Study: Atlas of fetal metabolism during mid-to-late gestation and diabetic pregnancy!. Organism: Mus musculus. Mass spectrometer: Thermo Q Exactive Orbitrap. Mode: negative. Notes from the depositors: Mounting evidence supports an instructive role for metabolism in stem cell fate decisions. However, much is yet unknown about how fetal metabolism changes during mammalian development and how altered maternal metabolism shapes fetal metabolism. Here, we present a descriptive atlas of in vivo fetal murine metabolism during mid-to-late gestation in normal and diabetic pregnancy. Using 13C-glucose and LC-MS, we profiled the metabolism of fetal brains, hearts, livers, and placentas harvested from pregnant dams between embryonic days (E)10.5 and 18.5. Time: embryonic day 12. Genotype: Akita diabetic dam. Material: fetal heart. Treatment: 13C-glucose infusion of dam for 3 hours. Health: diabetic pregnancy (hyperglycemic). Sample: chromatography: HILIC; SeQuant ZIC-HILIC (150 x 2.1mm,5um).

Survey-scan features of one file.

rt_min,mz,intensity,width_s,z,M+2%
15.36,242.9130,9.5e3,222,-,-
15.41,141.9650,1.4e4,284,-,-
15.41,371.9646,1.3e4,229,-,-
15.41,327.9843,9.4e3,232,-,-
15.41,251.1646,8.3e3,236,-,-
15.47,184.9894,2.2e4,52,-,-
15.47,133.0169,1.3e4,441,-,-
15.47,447.9950,1.1e4,202,-,-
15.53,256.8898,1.7e4,263,-,-
15.53,106.0396,1.4e4,117,-,-
15.53,166.0602,1.2e4,171,-,-
15.53,334.0421,9.7e3,247,-,-
15.53,406.9012,9.7e3,178,-,-
15.53,271.9073,9.6e3,154,-,-
15.59,136.9482,2.3e4,283,-,-
15.59,120.0652,7.8e3,58,-,-
15.59,247.9108,7.4e3,89,-,-
15.64,184.9364,1.7e4,37,-,-
15.64,326.1868,9.7e3,317,-,-
15.64,99.9703,9.3e3,174,-,-
15.70,284.0479,1.6e4,277,-,-
15.70,172.9161,1.3e4,286,-,-
15.70,199.1328,9.4e3,441,-,-
15.70,76.0107,7.7e3,270,-,-
15.76,182.9597,1.5e5,28,-,-
15.76,350.0194,9.7e3,263,-,-
15.76,221.1812,9.6e3,434,-,-
15.76,184.9435,7.4e3,44,-,-
15.81,182.9417,1.5e4,48,-,-
15.81,174.9400,8.9e3,93,-,-
15.87,167.1177,7.5e3,188,-,-
15.93,328.9242,4.2e4,212,-,-
15.99,103.9188,1.1e4,164,-,-
16.04,183.0292,3.6e4,61,-,-
16.04,106.9423,1.4e4,160,-,-
16.04,76.9899,9.4e3,304,-,-
16.10,182.9301,3.8e4,37,-,-
16.10,426.8539,8.0e3,27,-,-
16.10,281.2479,7.9e3,109,-,-
16.10,312.1713,7.6e3,41,-,-
16.21,330.9126,9.1e3,198,-,-
16.21,146.9646,8.8e3,48,-,-
16.21,174.9400,7.5e3,61,-,-
16.27,173.9688,8.4e3,150,-,-
16.27,330.0386,8.3e3,266,-,-
16.32,184.9366,1.7e4,31,-,-
16.32,297.1523,1.4e4,462,-,-
16.38,182.9563,7.1e4,98,-,-
16.38,148.9605,2.4e4,263,-,-
16.38,366.0464,9.8e3,195,-,-
16.38,99.9243,8.4e3,54,-,-
16.38,306.0801,8.2e3,116,-,-
16.44,165.9420,1.8e4,310,-,-
16.44,125.0342,7.7e3,346,-,-
16.49,152.9822,2.5e4,195,-,-
16.49,336.8670,1.1e4,188,-,-
16.49,112.9978,1.1e4,437,-,-
16.49,233.1022,7.4e3,102,-,-
16.55,255.9180,1.0e4,202,-,-
16.61,288.0697,2.8e4,215,-,-
16.61,169.0861,1.2e4,349,-,-
16.61,248.0793,9.5e3,105,-,-
16.61,344.8523,8.3e3,17,-,-
16.67,176.9409,3.6e4,283,-,-
16.67,154.9709,3.3e4,146,-,-
16.67,354.0412,1.7e4,184,-,-
16.67,188.9535,1.6e4,280,-,-
16.67,185.0269,1.1e4,68,-,-
16.67,166.0604,1.1e4,89,-,-
16.67,292.9157,9.8e3,133,-,-
16.67,91.0297,8.1e3,140,-,-
16.67,156.0112,7.8e3,54,-,-
16.72,74.9924,4.8e4,444,-,-
16.72,154.9584,3.9e4,209,-,-
16.72,182.9965,3.1e4,85,-,-
16.72,254.9307,1.9e4,174,-,-
16.72,274.9181,1.3e4,167,-,-
16.72,172.9755,1.1e4,270,-,-
16.72,256.1044,9.6e3,41,-,-
16.72,178.9295,7.8e3,164,-,-
16.78,90.9699,1.7e5,553,-,-
16.78,172.9691,1.5e5,226,-,-
16.78,134.9597,3.7e4,458,-,-
16.78,182.8985,3.3e4,13,-,-
16.78,183.0307,2.4e4,27,-,-
16.78,158.9747,1.9e4,310,-,-
16.78,354.8776,1.9e4,191,-,-
16.78,196.9402,1.7e4,232,-,-
16.78,252.9428,1.5e4,198,-,-
16.78,207.0493,8.0e3,219,-,-
16.78,118.9028,7.4e3,38,-,-
16.84,156.9475,2.4e4,202,-,-
16.84,184.9513,1.9e4,24,-,-
16.84,118.0076,1.6e4,232,-,-
16.84,182.9417,1.4e4,44,-,-
16.84,234.9254,1.4e4,243,-,-
16.84,208.9526,1.4e4,177,-,-
16.84,356.8666,1.1e4,195,-,-
16.89,250.9470,1.2e5,208,-,-
16.89,254.9185,8.2e4,222,-,-
